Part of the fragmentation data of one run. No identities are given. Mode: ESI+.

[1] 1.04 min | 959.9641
959.9665:100 957.9844:15 958.0059:12 772.7626:6 576.9804:5 138.0513:5 444.3203:4 806.2574:4 878.8860:4 510.3244:4 732.6231:4 817.6721:4 873.0193:4 328.8062:4 742.2756:4 846.7405:4 757.0974:4 726.9778:3 857.7913:3 386.4684:3 843.2000:3 911.2819:3 460.0973:3

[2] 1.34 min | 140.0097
116.0059:100 97.9955:46 106.9993:34 125.0114:18 117.0031:16 109.0127:12 90.9863:12 101.0044:12 108.9958:10 118.0002:8 99.9912:7 124.9840:7 138.0140:7 138.0865:6 115.0610:6 117.1368:6 115.0055:6 121.0658:6 100.9558:6 111.0111:5 119.0183:5 120.0017:5 72.0565:5 98.9878:5 138.0560:5 119.9843:4

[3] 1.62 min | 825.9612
825.9640:100 654.3689:9 375.9153:9 326.9648:9 207.0963:8 716.6264:8 566.8430:7 581.9272:7 124.9417:7 572.7480:6 510.8912:6 570.4355:6 693.9533:6 722.8306:6 752.1935:6 822.0035:6 469.9242:5

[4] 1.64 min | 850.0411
807.9999:100 850.0475:25 809.0104:23 675.9964:12 709.8336:11 763.7931:9 620.0985:8 749.7173:8 767.7309:8 543.9787:8 721.8088:8 689.8483:8 635.9485:7 697.8376:7 727.2141:7 545.9626:7 347.2092:6 410.4370:6 774.8278:6 580.5091:6 694.0154:6 695.9830:6 845.9764:6 209.8952:6 632.7405:6 725.7389:6 254.9858:6 317.9482:6 359.0306:6 501.8893:6 734.4828:6 779.8105:6 809.9990:4

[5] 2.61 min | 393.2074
393.2100:100 149.0220:13 348.2150:6 230.9601:6 229.2393:6 236.0480:6 293.1866:6 316.8963:6 266.9028:5 140.1428:5 178.9449:5 232.9667:5 333.1040:5 357.8325:5 279.1566:5 136.0732:5 238.9956:5 180.9873:5 257.1036:5 318.9037:5 343.1715:5 235.0919:5 236.9999:5 285.2196:5 284.2726:5 375.0746:5 152.9351:4 237.9199:4 267.8759:4 321.2537:4 377.1086:4 113.1392:4 317.1645:4 273.1887:4 237.0305:4 264.1269:4

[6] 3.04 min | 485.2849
470.2947:100 67.8800:56 204.8939:53 351.2520:53 212.0546:49 310.8658:49 348.9109:44 198.1446:43 419.1672:42 473.7857:42 347.8919:41 431.9565:41 434.1556:41 442.2001:41 464.0031:40 466.3232:40 209.1405:39 279.1983:39 399.9650:38 466.2903:38 243.1765:37 359.0947:37 231.0024:36 322.0460:35 443.2051:35 366.1696:33 485.2912:33 283.0926:32 412.2978:32 448.3062:32 470.9914:32 155.0963:32 302.9756:32 413.2693:30

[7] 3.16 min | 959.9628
959.9654:100 957.9914:28 834.1916:8 866.4810:8 783.6835:8 273.1458:7 578.8129:7 843.2522:7 862.7941:7 832.7150:7 868.2570:7 779.2271:7 831.7734:7 911.1078:7 915.4623:7 387.8979:7 890.2629:7 617.0049:7 226.9339:7 414.2682:7 642.2982:7 661.4287:7 800.2110:7 901.4080:7 175.0316:6 487.0597:6 847.8704:6 881.9274:6 896.9500:6 440.8828:6 833.2549:6 500.5660:6 880.2969:6 946.4917:6 132.9869:6 655.0461:6

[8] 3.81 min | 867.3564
453.1660:100 454.1682:27 437.1870:12 455.1670:11 234.8695:8 474.8398:8 696.2822:7 755.1997:7 569.9042:7 257.9471:7 359.3178:7 451.4264:7 440.2026:6 484.1527:6 438.1898:6 790.3400:6 646.9479:5 675.7304:5 785.9763:5

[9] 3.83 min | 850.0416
437.1914:100 807.9979:29 438.1882:20 850.0493:19 808.9763:14 810.0074:14 239.1897:12 807.2253:10 550.7542:9 572.0725:9 686.9094:9 110.9945:9 655.9794:9 744.7079:9 338.8535:9 783.7290:9 676.9517:8 812.6060:8 522.0087:8 561.4123:8 735.6979:8 384.1719:8 564.2783:8 640.8824:8 770.8618:8 563.9634:8 774.4078:8 847.5971:8 317.2499:7 590.5556:7 602.9481:7 286.2628:7 564.9451:7 407.3468:7 472.9636:7 774.7401:7

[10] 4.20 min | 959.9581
959.9656:100 957.9944:11 869.7491:7 687.9537:5 866.6704:5 274.0847:5 904.2565:5 656.7041:5 803.7410:5 226.9524:5 790.5755:5 914.8744:5 798.6991:5 902.6533:5 811.0757:4 850.4531:4 888.4250:4 848.8345:4 889.7009:4 922.9828:4 448.9311:4 922.4448:4 941.9561:4 949.6682:4 135.0493:4 837.8303:4 849.6987:4 883.2538:4 899.7556:4 958.1356:3

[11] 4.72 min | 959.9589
959.9616:100 957.9975:15 423.8181:5 895.2352:5 833.6639:5 226.9492:4 706.7307:4 941.0025:4 413.2607:4 924.5607:4 822.8158:4 133.9804:4 203.1034:4 870.6523:4 917.9642:4 400.3159:4 636.0045:4 915.9514:4 561.3085:4 765.7260:4 863.6431:4 348.8619:3 795.6078:3 848.1902:3 956.3271:3 706.7995:3 905.7264:3 703.3644:3 712.8017:3 844.0105:3 855.1773:3 954.8260:3 809.7718:3 851.2127:3 892.8192:3 946.4491:3

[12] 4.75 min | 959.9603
959.9691:100 957.9934:9 652.3401:5 328.9115:5 328.9404:4 409.0760:4 880.6880:4 910.9411:4 955.9090:4 856.6158:4 900.7104:4 595.6498:4 804.2766:4 896.7904:4 940.9784:4 306.1193:3 746.1535:3 843.7101:3 413.0060:3 752.1946:3 906.2798:3 237.9602:3 437.1888:3 869.3436:3 886.7286:3 904.7706:3 462.7872:3 226.9459:3 955.7983:3 472.9291:3 802.7139:3 807.1690:3 887.6475:3 900.3521:3 918.6158:3 887.2502:3

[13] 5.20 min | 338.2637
338.2680:100 258.2832:13 212.1072:9 245.8065:8 315.6888:8 335.2365:8 184.0285:7 125.0933:7 307.0603:7 285.9432:7 135.0492:7 308.1249:7 148.0767:7 214.9106:7 272.0652:7 101.9483:7 171.0187:6 250.0338:6 251.8687:6 258.0687:6 323.1905:6 290.9253:6 317.1721:6 292.0058:6 303.2222:6 135.0029:6 273.9133:6 292.9009:6 295.1533:6 263.1191:5 295.1772:5 165.1127:5 257.9888:5 336.2466:5 275.0673:5 291.0951:5

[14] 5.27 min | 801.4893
801.4977:100 152.9501:8 339.2678:7 687.7288:7 733.9448:6 350.8462:6 133.0927:6 301.1498:6 161.0188:6 670.6081:6 460.8754:5 740.2234:5 158.9696:5 226.9522:5 601.7565:5 486.9946:5 692.4498:5 644.8842:5 297.2460:4 714.2798:4 797.5691:3

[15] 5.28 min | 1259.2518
338.2679:100 339.2685:20 337.7518:10 95.0537:10 1217.2379:10 725.3648:9 278.1953:9 709.3735:8 340.2922:8 342.2067:8 289.1120:8 343.2273:8 880.7826:7 250.7171:7 345.1547:7 1191.7439:7 338.3702:6 802.7365:6 326.8178:6 341.1987:6 1121.8414:6 944.9791:5

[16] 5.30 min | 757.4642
757.4691:100 226.9589:6 711.9533:6 596.0145:3 728.6492:3 754.0067:3 678.9213:3 276.9487:3 653.4999:3 555.1632:3 753.5110:3 686.4406:3 443.2731:3 554.8725:3 679.6786:3 683.4612:3 755.5994:3 189.0107:3 755.8600:3 319.9500:2 636.7883:2 655.3073:2 690.8491:2 397.3234:2 228.1382:2 243.1118:2 710.7580:2 521.8182:2 680.8719:2 700.6283:2 624.9014:2 430.1227:2 581.7097:2 415.9843:2 619.7628:2 657.2804:2

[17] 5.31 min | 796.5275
796.5319:100 695.1656:45 233.1963:42 165.0952:41 372.1939:36 724.9631:36 191.1124:35 227.0573:33 241.2720:32 670.8145:32 459.8635:31 607.9926:31 697.6708:31 513.9827:31 407.1664:29 760.7012:29

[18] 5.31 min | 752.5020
752.5125:100 711.9657:87 713.9524:77 133.0933:50 148.0896:50 654.0240:50 285.1025:45 308.1634:44 362.9412:44 548.5383:43 660.1817:41 672.6611:41 233.1883:39 493.0657:39 196.9758:38 404.8725:38 234.1899:36 539.0707:36 634.8913:36 374.9943:35 417.2599:35 209.1121:34 419.2502:34 448.8719:34 616.8134:34 641.0542:34 578.7758:33 746.7737:33 289.1426:32 652.1625:32 536.7950:32

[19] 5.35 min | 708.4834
691.4609:100 233.1870:78 165.0876:52 318.2293:52 400.8739:52 587.0646:52 475.2044:51 221.1375:47 537.1594:47 218.9381:46 226.9823:46 639.0956:46 212.9981:44 133.0928:43 163.1066:41 294.9551:41 577.1204:41 585.7633:41 705.4040:41 704.4898:40 158.9547:38

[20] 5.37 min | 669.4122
669.4180:100 243.1211:1 158.9647:1 667.2625:1 155.0668:1 545.0386:1 561.7428:1 287.1477:1 525.8950:1 595.4939:1 667.4431:1 226.9453:1 667.9091:1 551.3666:1 571.7445:1 611.2258:1 664.0686:1 356.1410:1 402.9326:1 524.8503:1 610.1439:1 371.1662:1 505.1369:1 535.9607:1 619.3268:1 659.9516:1 660.1766:1 665.4248:1 666.6457:1 186.0916:1 411.4787:1 463.2327:1 591.4075:1 605.2965:1 648.4474:1 263.8202:1

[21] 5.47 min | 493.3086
493.3142:100 419.8985:7 381.1861:7 330.9288:7 417.7682:7 442.1927:6 354.9065:6 448.1218:6 480.5339:6 264.9042:5 200.0997:5 387.1504:5 245.1237:5 171.0685:5 369.1516:5 212.8238:5 189.0381:5 232.0901:5 419.1891:5 107.9606:5 155.0681:5 262.1226:5 477.0283:5 388.8401:4 288.9241:4 356.9152:4 424.1757:4

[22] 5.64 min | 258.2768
258.2791:100 256.2567:14 178.9886:9 98.1087:8 189.1691:7 137.0968:7 225.1629:7 256.3030:7 241.2195:7 95.0847:6 243.1769:6 218.1555:6 146.1119:6 207.1740:6 232.9185:6 237.0707:6 226.0148:6 247.0030:6 203.0950:6 229.0559:6 240.2653:6 188.9860:5 197.0260:5 224.2023:5 101.9443:5 115.0569:5 179.1023:5 204.7576:5 125.0977:5 176.1157:5 155.1808:5 168.0851:5 240.0864:5 217.0752:4

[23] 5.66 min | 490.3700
383.1574:100 288.9294:98 437.1765:89 247.9423:75 267.1862:65 368.2228:64 490.3664:61 419.1658:60 488.8366:59 301.1395:58 356.9338:58 401.1709:58 488.0977:58 235.1258:55 424.1653:55 252.0393:54 220.9244:52 446.8586:52 243.1242:51 292.9077:50 140.0770:49 246.2904:49 442.2003:48 448.2059:45 183.0982:44 366.1635:44 381.1782:44 420.1821:41 365.1467:31 460.1895:31

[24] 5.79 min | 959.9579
959.9688:100 957.9921:5 226.9528:5 880.1921:4 516.7929:4 863.8599:3 136.0548:3 802.1334:3 816.7874:3 872.0569:3 867.6897:3 871.7160:3 943.1410:3 373.2235:3 158.9596:3 333.1517:3 814.0765:3 879.7021:3 273.1430:3 495.0252:3 712.1008:3 722.6445:3 846.4063:3 875.6692:3 638.1901:3 746.3820:3 778.0234:3 867.8304:3 911.6682:3 874.9861:3 587.0595:2 685.0801:2 747.7038:2 867.9536:2 372.1631:2 372.9774:2

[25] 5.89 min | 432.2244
432.2289:100 226.9536:8 150.1546:5 371.1612:5 374.2815:4 326.0483:4 378.4088:4 405.0886:4 430.4116:4 262.9254:3 224.7867:3 400.9135:3 429.2480:3 396.2427:3 282.9156:3 319.1067:3 331.2618:3 412.3389:3 369.3043:3 384.9409:3 387.0915:3 405.0406:3 428.3207:3 391.1272:3 411.2445:3 80.9949:3 311.2173:3 419.8044:3 399.8264:3 187.0702:3 277.1772:3 310.7400:3 317.1189:3 77.9838:3 227.0645:3 342.0080:3

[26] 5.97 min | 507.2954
504.2918:100 177.1173:91 371.1659:86 505.3094:79 439.1641:70 441.4773:69 444.1199:67 504.3651:63 487.7153:59 449.8085:58 460.1623:58 453.7892:55 392.8374:52 496.7982:52 424.1422:51 389.3071:49 312.8839:48 410.2564:48 504.8063:48 353.2100:47 363.9770:47 436.1617:47 505.2482:47 133.0870:46 349.9484:46 377.1015:46 389.1736:46 490.2326:45 467.1174:44 199.1254:43 288.9231:43 319.9428:43 335.1236:43 467.8058:43 452.9798:42 465.8777:42

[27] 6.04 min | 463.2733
463.2772:100 461.2678:6 460.7703:5 460.2689:3 311.1927:3 389.7093:3 242.9732:2 232.1385:2 225.1270:2 452.2826:2 369.8476:2 401.1664:2 409.2329:2 440.1399:2 183.2355:2 389.2139:2 428.8645:2 439.1968:2 211.1199:2 291.2359:2 371.1615:2 406.9332:2 220.2179:2 155.0990:2 240.1079:2 335.2692:2 199.1351:2 287.1559:2 419.2581:2 425.2822:2 132.8723:2 299.1809:2 333.7440:2 439.1426:2 210.1176:2 371.2229:2

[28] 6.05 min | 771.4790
771.4818:100 226.9503:6 697.9385:6 199.1014:6 210.1176:6 597.6672:6 127.9227:5 224.9240:5 578.1245:5 220.9303:5 362.9409:5 245.1049:5 643.8484:5 376.8270:5 306.8824:5 501.1279:5 551.6884:5 281.1341:4 498.8983:4 381.2130:4 569.4623:4 645.3289:4 307.0776:4

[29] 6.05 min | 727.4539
727.4615:100 226.9599:11 601.7954:8 289.0003:7 228.1260:6 712.4724:6 380.8906:6 371.1599:6 576.0209:6 636.3460:6 509.7634:6 365.9615:5 563.7159:5 724.3948:5 270.9731:5 271.0550:5 336.1516:5 382.8312:5 682.3166:5 271.1533:5 515.3188:5 559.1324:5 559.2595:5 630.1259:5 676.8327:5

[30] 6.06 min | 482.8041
133.0835:100 279.1588:80 333.1989:76 144.0813:72 164.1120:71 210.1090:71 291.2444:64 232.1354:63 300.2249:60 419.1829:59 441.2847:59 353.1499:57 418.8873:57 442.9921:57 221.1433:56 450.4923:56 481.2624:56 371.1692:55 404.8803:55 446.3159:55 458.8907:53 474.3029:53 474.7920:53 170.0907:51 267.1211:51 383.1467:49 481.1663:49 253.1494:48 300.9236:48 404.0558:48 461.1659:48 237.1105:47 419.2173:47 443.1554:45

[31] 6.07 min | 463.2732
463.2773:100 389.2165:3 389.7147:3 460.2687:3 219.0963:3 165.0942:3 298.1733:2 291.2292:2 133.0905:2 461.2263:2 458.1527:2 452.2926:2 441.3519:2 127.1480:2 276.1643:2 177.1033:1 390.7260:1 414.9539:1 434.9033:1 124.0813:1 215.1441:1 397.0378:1 166.0965:1 174.0774:1 199.1296:1 244.1618:1 121.0643:1 333.2183:1 390.2437:1 305.1279:1 409.2573:1

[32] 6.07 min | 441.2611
441.2632:100 438.7480:7 371.1548:6 166.0965:5 336.0570:4 375.9430:4 429.6647:4 438.2486:4 425.0444:4 356.9189:4 347.9892:4 421.3719:4 305.2009:3 363.1991:3 413.1721:3 438.7884:3 306.1752:3 333.7151:3 392.1830:3 439.1637:3 192.9353:3 145.0985:3 271.1452:3 372.1509:3 240.8827:3 367.0209:3 391.1982:3 265.1699:3 383.1586:3 424.2447:3 439.2509:2

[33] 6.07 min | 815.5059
815.5114:100 498.1121:5 239.9384:4 360.9118:4 291.2514:4 274.1440:4 765.9138:4 810.0386:4 342.8404:4 490.8894:4 567.2801:4 737.4485:4 413.2651:4 640.9434:4 300.8841:4 399.2498:3 525.3749:3 694.9767:3 223.0892:3 760.9977:3 771.6973:3 792.5856:3 268.9622:3 420.2247:3 445.3035:3 578.7806:3 650.3240:3 679.3726:3 350.9097:3 655.0577:3 730.3801:3 743.4407:2

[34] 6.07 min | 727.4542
727.4579:100 482.1844:4 350.1570:3 539.1169:3 180.9207:3 336.1701:3 601.4102:3 116.0539:3 147.0058:3 226.9583:3 720.3568:3 653.3117:2 419.3439:2 709.1672:2 725.5259:2 246.1062:2 515.9383:2 175.0925:2 573.8309:2 646.1132:2 257.1267:2 723.5184:2

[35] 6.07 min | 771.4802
771.4861:100 520.7231:4 243.1180:4 769.7521:4 463.2285:4 767.5310:4 191.9607:3 321.2364:3 769.4816:3 226.9479:3 387.1190:3 446.7956:3 463.8584:3 542.8015:3 285.1126:3 498.9342:3 590.7737:3 715.0570:3 381.3260:3 657.1121:3 711.0764:3 424.8844:3 457.2553:3 548.8880:3 311.1543:3 685.3571:3 766.0310:2

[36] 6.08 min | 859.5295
859.5414:100 386.1759:5 371.1526:4 472.8515:4 300.9255:4 773.7661:4 797.0068:4 706.9905:4 743.0692:4 844.0170:4 374.0507:3 385.1558:3 209.1208:3 735.7525:3 804.3898:3 815.5367:3 226.9493:3 749.2068:3 781.3079:3 792.9554:3 486.3450:3 501.8145:3 855.5913:3 773.4758:2 728.4559:2

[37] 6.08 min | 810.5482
371.1597:100 226.9523:92 233.1403:92 247.2027:90 569.1065:88 211.1403:87 219.1237:82 441.2892:80 465.8064:78 684.7574:78 623.3651:75 665.4490:75 681.2310:75 742.5864:75 227.9519:73 677.1335:73 742.3857:72 249.1126:68 659.3383:68 702.4470:68 177.1129:67 273.2253:67 793.5608:65 158.9597:63 375.2256:63 256.1795:62 301.1115:62 353.2137:62 520.5959:62 235.1045:60 145.0985:58 674.4225:58

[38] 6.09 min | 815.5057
815.5124:100 226.9559:3 93.0119:2 703.9091:2 813.8840:2 725.7354:2 486.8940:2 737.2975:1 752.7140:1 372.1689:1 778.2571:1 789.7869:1 813.4015:1 336.9443:1 421.3476:1 273.1400:1 227.1264:1 303.1393:1 626.1960:1 343.8362:1 502.9746:1 351.1858:1 318.9613:1 371.1811:1 626.3354:1 768.3671:1 774.7189:1 757.4609:1 757.8334:1 781.4307:1 219.2593:1 338.8979:1 538.1149:1 703.7634:1 747.3181:1 749.8174:1

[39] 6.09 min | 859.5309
859.5373:100 248.2089:4 676.7144:4 493.2604:4 696.8146:3 508.1566:3 366.9258:3 519.8472:3 743.5905:3 343.0322:3 748.7877:3 857.6894:3 727.4789:3 846.9861:3 215.0479:3 638.7387:3 732.3827:3 855.7547:3 571.8543:3 623.3157:3 727.4360:3 854.6024:3 648.6708:3 680.7430:3 193.0847:3 377.2409:3 797.2657:3 857.5780:3 584.6899:3 834.8261:3 857.9802:3 149.1346:3 542.6951:3 737.7191:3 842.6476:3 371.1560:3

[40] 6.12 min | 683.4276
683.4337:100 243.1261:2 664.8126:2 226.9454:2 597.2833:2 679.4860:2 672.3205:2 606.7860:1 641.7750:1 598.2662:1 537.8837:1 600.2783:1 635.9047:1 617.7974:1 424.8853:1 572.8492:1 680.5350:1 681.4534:1 218.0791:1 414.8323:1 435.2146:1 558.6387:1 656.7958:1 680.7131:1 681.4154:1 435.1689:1 461.7989:1 639.2867:1 171.0630:1 500.8743:1 657.9694:1 90.9732:1 644.3186:1 470.6814:1 555.0225:1 627.1074:1

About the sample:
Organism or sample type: Cyanobacteria
Acquired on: maXis
Preparation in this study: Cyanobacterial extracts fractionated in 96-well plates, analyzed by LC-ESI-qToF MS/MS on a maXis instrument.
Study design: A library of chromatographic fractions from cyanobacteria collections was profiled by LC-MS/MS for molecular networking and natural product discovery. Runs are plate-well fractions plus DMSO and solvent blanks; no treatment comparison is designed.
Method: LC-ESI-qToF MS/MS, maXis
Title: Cyanobacteria
Repository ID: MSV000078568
